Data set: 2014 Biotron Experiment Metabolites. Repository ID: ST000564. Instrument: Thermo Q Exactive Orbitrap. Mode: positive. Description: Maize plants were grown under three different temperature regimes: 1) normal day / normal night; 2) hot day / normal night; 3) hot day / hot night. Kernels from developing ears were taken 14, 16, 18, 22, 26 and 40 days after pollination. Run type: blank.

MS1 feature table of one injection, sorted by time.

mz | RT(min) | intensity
89.5073 | 12.48 | 2.7e5
297.2424 | 12.48 | 1.1e5
98.5127 | 12.48 | 3.2e5
113.0363 | 12.49 | 6.3e4
327.0083 | 12.49 | 4.5e4
111.5382 | 12.49 | 4.4e4
130.1311 | 12.49 | 5.4e4
183.1747 | 12.49 | 5.3e4
190.1089 | 12.49 | 4.3e4
184.1230 | 12.49 | 3.9e4
177.1139 | 12.49 | 3.6e4
329.0056 | 12.50 | 5.3e4
83.0409 | 12.51 | 1.8e5
111.1174 | 12.51 | 1.7e5
199.1697 | 12.51 | 1.2e5
170.1543 | 12.51 | 1.0e5
189.6071 | 12.51 | 1.4e5
217.1803 | 12.51 | 7.6e4
269.2115 | 12.53 | 1.7e5
223.0970 | 12.55 | 2.6e5
177.0550 | 12.55 | 2.5e5
149.0236 | 12.55 | 4.9e4
359.2411 | 12.57 | 4.8e5
336.2510 | 12.57 | 2.4e5
163.1331 | 12.57 | 1.4e5
83.0454 | 12.57 | 7.4e4
382.3162 | 12.57 | 6.6e4
314.2693 | 12.57 | 1.2e5
368.3006 | 12.57 | 5.0e4
103.0759 | 12.58 | 9.8e4
101.0605 | 12.58 | 7.3e4
85.0678 | 12.58 | 3.8e4
360.2440 | 12.58 | 8.5e4
337.2545 | 12.59 | 4.4e4
112.0395 | 12.59 | 4.1e4
110.5222 | 12.60 | 2.8e5
82.0228 | 12.60 | 5.7e4
102.0077 | 12.60 | 4.3e4
83.0809 | 12.61 | 1.8e5
102.0232 | 12.61 | 4.0e4
